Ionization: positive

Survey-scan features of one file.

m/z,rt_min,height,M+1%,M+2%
241.888,0.08,7.1e0,-,-
107.947,0.08,7.1e0,-,-
100.513,0.09,5.1e0,-,-
114.975,0.11,1.4e1,-,-
106.992,0.11,4.1e0,-,-
131.930,0.12,4.1e0,-,-
297.078,0.14,8.1e0,-,-
187.958,0.14,5.1e0,-,-
139.967,0.15,1.6e1,-,-
154.966,0.15,6.1e0,-,-
114.073,0.15,6.1e0,-,-
142.961,0.16,1.8e1,-,-
107.960,0.16,5.1e0,-,-
118.946,0.17,1.2e1,-,-
262.853,0.17,5.1e0,-,-
184.979,0.19,7.1e0,-,-
171.147,0.20,6.1e0,-,-
145.934,0.21,2.5e1,-,-
107.951,0.21,8.1e0,-,-
114.971,0.22,1.0e1,-,-
114.074,0.24,7.1e0,-,-
130.966,0.26,3.4e1,-,-
142.966,0.27,1.5e1,-,-
139.963,0.27,1.2e1,-,-
107.953,0.28,7.1e0,-,-
159.969,0.30,9.1e0,-,-
130.012,0.30,4.1e0,-,-
124.959,0.30,5.1e0,-,-
102.092,0.31,4.1e0,-,-
128.955,0.32,3.9e1,-,-
130.968,0.35,5.0e1,-,-
142.961,0.35,1.3e1,-,-
258.894,0.35,1.0e1,-,-
128.035,0.35,5.1e0,-,-
223.077,0.36,5.1e0,-,-
112.963,0.37,9.1e0,-,-
102.016,0.37,4.1e0,-,-
158.000,0.38,1.2e1,-,-
107.948,0.39,6.1e0,-,-
149.945,0.40,5.1e0,-,-
113.963,0.41,4.3e1,-,-
130.971,0.42,3.7e1,-,-
117.936,0.43,1.6e1,-,-
140.963,0.44,9.1e0,-,-
128.953,0.45,3.2e1,-,-
146.942,0.47,5.1e0,-,-
107.951,0.48,6.5e0,-,-
117.936,0.50,1.8e1,-,-
118.944,0.50,1.1e1,-,-
163.101,0.50,7.1e0,-,-
113.967,0.51,3.6e1,-,-
142.962,0.51,1.2e1,-,-
139.025,0.51,4.1e0,-,-
156.962,0.52,6.1e0,-,-
135.945,0.54,1.2e1,-,-
281.069,0.54,5.1e0,-,-
236.945,0.55,7.1e0,-,-
102.011,0.55,6.1e0,-,-
159.968,0.56,9.1e0,-,-
107.953,0.57,7.5e0,-,-
130.968,0.58,3.8e1,-,-
124.962,0.59,4.1e0,-,-
163.096,0.60,7.1e0,-,-
151.954,0.60,7.1e0,-,-
145.934,0.61,2.6e1,-,-
163.105,0.61,6.1e0,-,-
159.961,0.62,1.1e1,-,-
163.940,0.62,9.1e0,-,-
142.962,0.64,1.2e1,-,-
129.139,0.68,1.6e1,-,-
611.884,0.71,4.6e1,-,-
445.827,0.71,3.9e1,-,-
450.904,0.71,3.8e1,-,-
327.897,0.71,3.7e1,-,-
153.036,0.71,3.7e1,-,-
133.001,0.71,3.5e1,-,-
869.824,0.71,2.8e1,-,-
787.804,0.71,2.8e1,-,-
110.316,0.71,2.4e1,-,-
110.265,0.71,2.1e1,-,-
614.857,0.72,4.4e1,-,-
497.917,0.72,3.6e1,-,-
152.039,0.72,3.5e1,-,-
115.992,0.72,3.5e1,-,-
727.845,0.72,3.4e1,-,-
123.043,0.72,3.3e1,-,-
110.681,0.72,2.8e1,-,-
783.809,0.72,2.4e1,-,-
302.892,0.72,2.2e1,-,-
470.915,0.72,2.1e1,-,-
725.851,0.72,1.7e1,-,-
760.795,0.72,1.2e1,-,-
496.917,0.73,4.4e1,-,-
232.927,0.73,3.7e1,-,-
298.943,0.73,3.0e1,-,-
901.778,0.73,1.8e1,-,-
151.952,0.73,1.7e1,-,-
117.944,0.74,2.7e1,-,-
105.004,0.74,2.5e1,-,-
655.839,0.74,9.1e0,-,-
358.836,0.79,5.0e1,-,-
879.573,0.79,5.0e1,-,-
1344.324,0.80,4.6e1,-,-
120.067,0.86,5.0e1,-,-
177.063,0.88,3.2e1,-,-
118.087,0.88,2.0e1,-,-
712.704,0.95,4.8e1,-,-
385.094,0.95,3.8e1,-,-
462.181,0.95,3.4e1,-,-
152.055,0.95,3.3e1,-,-
1054.819,0.95,3.1e1,-,-
204.093,0.96,3.6e1,-,-
1407.902,0.96,2.3e1,-,-
293.070,0.96,4.1e1,-,-
1067.312,0.96,3.7e1,-,-
370.079,0.96,2.6e1,-,-
106.053,0.96,1.7e1,-,-
475.182,0.97,4.1e1,-,-
219.100,0.97,3.3e1,-,-
1544.354,0.97,3.1e1,-,-
577.108,0.97,2.4e1,-,-
455.112,0.97,2.0e1,-,-
838.124,0.98,1.8e1,-,-
553.053,1.00,4.0e1,-,-
499.116,1.00,3.4e1,-,-
210.944,1.00,2.4e1,-,-
275.992,1.01,5.0e1,-,-
531.065,1.01,4.1e1,-,-
279.047,1.01,2.8e1,-,-
533.065,1.01,2.1e1,-,-
603.058,1.01,2.1e1,-,-
285.921,1.01,1.2e1,-,-
175.117,1.01,8.1e0,-,-
380.023,1.02,9.1e0,-,-
306.011,1.04,2.2e1,-,-
362.004,1.05,9.1e0,-,-
157.014,1.07,2.2e1,-,-
349.983,1.07,1.5e1,-,-
113.965,1.07,1.4e1,-,-
128.037,1.07,9.1e0,-,-
543.114,1.08,4.1e1,-,-
141.961,1.08,1.6e1,-,-
106.047,1.08,7.1e0,-,-
247.038,1.09,2.4e1,-,-
231.971,1.09,2.1e1,-,-
101.024,1.09,1.1e1,-,-
603.102,1.09,7.9e0,-,-
205.953,1.10,2.3e1,-,-
322.095,1.12,2.4e1,-,-
322.971,1.12,4.1e1,-,-
138.060,1.12,1.3e1,-,-
361.988,1.13,2.1e1,-,-
157.013,1.13,2.0e1,-,-
143.033,1.13,1.5e1,-,-
260.966,1.13,5.1e0,-,-
643.168,1.14,1.8e1,-,-
359.922,1.14,5.3e0,-,-
115.042,1.15,1.8e1,-,-
129.020,1.15,1.6e1,-,-
120.069,1.15,8.1e0,-,-
189.966,1.15,5.4e0,-,-
157.998,1.15,5.1e0,-,-
363.007,1.16,4.4e1,-,-
147.079,1.16,3.7e1,-,-
189.038,1.16,2.1e1,-,-
139.039,1.17,2.1e1,-,-
349.959,1.17,9.1e0,-,-
140.965,1.18,4.1e0,-,-
322.089,1.20,2.1e1,-,-
161.043,1.20,5.6e0,-,-
643.189,1.23,1.3e1,-,-
383.089,1.23,3.0e1,-,-
396.032,1.23,2.8e1,-,-
543.134,1.23,2.1e1,-,-
365.102,1.23,1.6e1,-,-
514.124,1.24,2.3e1,-,-
277.106,1.25,4.3e1,-,-
113.967,1.25,2.1e1,-,-
145.966,1.25,1.3e1,-,-
265.028,1.25,1.1e1,-,-
152.057,1.26,3.4e1,-,-
371.982,1.26,4.1e0,-,-
169.017,1.27,2.8e1,-,-
396.039,1.27,2.7e1,-,-
174.082,1.27,1.2e1,-,-
405.991,1.29,1.1e1,-,-
129.018,1.29,1.1e1,-,-
186.949,1.29,5.1e0,-,-
101.025,1.30,2.3e1,-,-
386.029,1.31,3.3e1,-,-
112.052,1.31,3.2e1,-,-
259.962,1.31,1.1e1,-,-
645.172,1.32,1.0e1,-,-
124.040,1.33,2.8e1,-,-
461.974,1.33,1.2e1,-,-
143.038,1.34,2.6e1,-,-
222.062,1.34,2.1e1,-,-
263.019,1.35,3.6e1,-,-
104.108,1.35,2.5e1,-,-
128.950,1.36,1.6e1,-,-
